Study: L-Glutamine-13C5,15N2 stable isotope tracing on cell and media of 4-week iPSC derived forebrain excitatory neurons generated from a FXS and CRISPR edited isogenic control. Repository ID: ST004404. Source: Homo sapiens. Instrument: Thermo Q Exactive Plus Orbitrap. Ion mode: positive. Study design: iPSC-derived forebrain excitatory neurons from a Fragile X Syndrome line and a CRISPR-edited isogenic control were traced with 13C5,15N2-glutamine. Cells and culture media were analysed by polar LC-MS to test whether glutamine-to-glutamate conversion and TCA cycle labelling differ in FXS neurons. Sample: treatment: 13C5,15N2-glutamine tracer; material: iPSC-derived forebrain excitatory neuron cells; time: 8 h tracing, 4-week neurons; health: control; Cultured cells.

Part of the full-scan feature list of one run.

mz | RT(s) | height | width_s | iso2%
112.076 | 309 | 1.2e5 | 10 | -
610.184 | 309 | 1.1e5 | 16 | -
119.086 | 309 | 7.6e4 | 13 | -
126.128 | 309 | 7.5e4 | 10 | -
210.113 | 310 | 4.4e5 | 18 | -
115.087 | 310 | 4.1e5 | 20 | -
681.094 | 310 | 2.7e5 | 31 | -
164.067 | 310 | 2.6e5 | 31 | -
151.098 | 310 | 2.2e5 | 20 | -
123.067 | 310 | 1.4e5 | 27 | -
164.082 | 310 | 1.3e5 | 18 | -
168.113 | 310 | 1.1e5 | 14 | -
336.109 | 310 | 9.1e4 | 9 | -
112.112 | 310 | 9.1e4 | 16 | -
120.056 | 310 | 7.9e4 | 16 | -
283.122 | 310 | 7.3e4 | 13 | -
183.113 | 310 | 5.9e4 | 9 | -
214.091 | 311 | 7.7e5 | 43 | -
162.022 | 311 | 7.7e5 | 14 | -
111.056 | 311 | 4.8e5 | 106 | -
275.106 | 311 | 4.2e5 | 20 | -
190.107 | 311 | 3.9e5 | 45 | -
509.218 | 311 | 2.7e5 | 14 | -
116.107 | 311 | 2.0e5 | 176 | -
268.140 | 311 | 1.8e5 | 10 | -
428.276 | 311 | 1.8e5 | 13 | -
128.082 | 311 | 1.7e5 | 17 | -
149.071 | 311 | 1.6e5 | 24 | -
237.196 | 311 | 1.4e5 | 13 | -
228.232 | 311 | 1.3e5 | 18 | -
102.067 | 311 | 1.3e5 | 16 | -
124.059 | 311 | 9.5e4 | 13 | -
153.077 | 311 | 9.3e4 | 13 | -
195.088 | 311 | 7.0e4 | 10 | -
132.090 | 313 | 4.2e5 | 6 | -
99.056 | 313 | 3.8e5 | 26 | -
269.080 | 313 | 3.8e5 | 28 | -
98.097 | 313 | 3.7e5 | 27 | -
250.051 | 313 | 3.0e5 | 9 | -
94.066 | 313 | 2.7e5 | 13 | -
159.028 | 313 | 2.2e5 | 11 | -
275.067 | 313 | 1.9e5 | 11 | -
170.101 | 313 | 1.9e5 | 17 | -
146.060 | 313 | 1.6e5 | 9 | -
384.180 | 313 | 1.4e5 | 7 | -
137.059 | 313 | 1.3e5 | 17 | -
280.169 | 313 | 1.2e5 | 6 | -
415.050 | 313 | 1.2e5 | 6 | -
703.075 | 313 | 1.1e5 | 10 | -
191.093 | 313 | 9.0e4 | 11 | -
151.087 | 313 | 8.9e4 | 7 | -
178.098 | 313 | 8.4e4 | 9 | -
142.061 | 313 | 8.3e4 | 11 | -
531.407 | 313 | 6.1e4 | 11 | -
353.210 | 314 | 7.9e5 | 13 | -
234.077 | 314 | 6.5e5 | 10 | -
235.075 | 314 | 4.4e5 | 17 | -
192.066 | 314 | 4.3e5 | 10 | -
175.087 | 314 | 3.6e5 | 9 | -
144.102 | 314 | 2.8e5 | 21 | -
244.098 | 314 | 2.7e5 | 9 | -
374.023 | 314 | 2.7e5 | 11 | -
140.038 | 314 | 2.3e5 | 9 | -
139.018 | 314 | 1.9e5 | 28 | -
158.118 | 314 | 1.9e5 | 17 | -
126.077 | 314 | 1.4e5 | 13 | -
332.110 | 314 | 1.3e5 | 10 | -
155.154 | 314 | 1.2e5 | 14 | -
82.066 | 314 | 1.1e5 | 16 | -
137.071 | 314 | 1.1e5 | 18 | -
123.092 | 314 | 9.9e4 | 14 | -
124.076 | 314 | 9.0e4 | 13 | -
186.124 | 314 | 9.0e4 | 14 | -
153.102 | 314 | 8.4e4 | 13 | -
128.090 | 314 | 6.6e4 | 13 | -
335.106 | 316 | 6.5e5 | 11 | -
74.061 | 316 | 6.2e5 | 69 | -
334.093 | 316 | 5.1e5 | 6 | -
156.077 | 316 | 3.4e5 | 11 | -
251.160 | 316 | 3.1e5 | 7 | -
127.123 | 316 | 2.9e5 | 11 | -
109.076 | 316 | 2.7e5 | 20 | -
176.066 | 316 | 2.1e5 | 6 | -
134.071 | 316 | 2.1e5 | 11 | -
130.065 | 316 | 1.5e5 | 6 | -
160.097 | 316 | 1.4e5 | 16 | -
210.079 | 316 | 1.3e5 | 6 | -
139.050 | 316 | 1.3e5 | 16 | -
193.109 | 316 | 1.3e5 | 13 | -
687.214 | 316 | 1.3e5 | 7 | -
126.092 | 316 | 1.1e5 | 18 | -
165.114 | 316 | 1.1e5 | 17 | -
198.124 | 316 | 1.1e5 | 16 | -
388.342 | 316 | 9.2e4 | 14 | -
138.116 | 316 | 9.0e4 | 7 | -
245.150 | 316 | 8.4e4 | 13 | -
105.068 | 316 | 8.0e4 | 13 | -
116.127 | 316 | 8.0e4 | 14 | -
302.114 | 317 | 6.7e5 | 13 | -
140.082 | 317 | 4.5e5 | 26 | -
